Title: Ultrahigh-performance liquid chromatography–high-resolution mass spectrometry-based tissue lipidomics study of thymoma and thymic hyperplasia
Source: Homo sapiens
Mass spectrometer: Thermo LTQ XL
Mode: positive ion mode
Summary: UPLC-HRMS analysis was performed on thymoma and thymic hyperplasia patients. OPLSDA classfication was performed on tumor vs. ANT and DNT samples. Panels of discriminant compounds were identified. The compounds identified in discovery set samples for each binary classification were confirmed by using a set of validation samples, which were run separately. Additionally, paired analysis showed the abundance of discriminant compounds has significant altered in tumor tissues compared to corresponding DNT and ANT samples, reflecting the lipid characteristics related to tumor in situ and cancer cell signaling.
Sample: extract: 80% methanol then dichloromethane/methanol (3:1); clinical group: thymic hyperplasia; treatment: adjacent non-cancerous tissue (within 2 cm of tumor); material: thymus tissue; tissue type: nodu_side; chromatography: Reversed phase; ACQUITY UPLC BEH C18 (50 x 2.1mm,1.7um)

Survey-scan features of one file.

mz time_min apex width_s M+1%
780.061 8.41 1.0e4 6 -
797.624 8.42 7.3e4 17 23
760.748 8.42 2.2e4 22 -
811.723 8.42 2.1e4 4 -
760.806 8.42 1.7e4 10 -
214.090 8.42 1.4e4 55 -
763.531 8.42 1.3e4 10 -
738.543 8.44 9.3e4 11 36
786.556 8.44 5.0e4 13 -
200.178 8.44 4.8e4 8 -
761.544 8.44 4.7e4 5 -
787.650 8.44 3.5e4 11 -
810.700 8.44 3.4e4 18 -
810.745 8.44 2.0e4 9 -
747.575 8.44 1.4e4 12 -
338.331 8.44 1.4e4 7 -
764.559 8.44 1.4e4 7 -
761.426 8.44 1.4e4 11 -
200.184 8.44 9.7e3 8 -
198.311 8.45 6.1e4 24 -
608.524 8.45 5.8e4 16 -
783.636 8.45 4.7e4 14 -
833.584 8.45 3.0e4 12 -
786.520 8.45 2.9e4 5 -
734.675 8.45 2.2e4 6 -
734.464 8.45 2.0e4 18 -
786.486 8.45 1.8e4 7 -
810.853 8.45 1.7e4 9 -
787.666 8.45 1.5e4 10 -
618.282 8.45 1.5e4 11 -
753.551 8.45 1.2e4 4 -
720.555 8.45 1.2e4 9 -
251.144 8.45 9.3e3 19 -
786.629 8.47 1.0e5 17 -
786.564 8.47 8.3e4 16 -
786.546 8.47 3.3e4 15 -
429.364 8.47 2.3e4 11 -
735.634 8.47 1.7e4 17 -
760.378 8.47 1.7e4 24 -
651.509 8.47 9.1e3 5 -
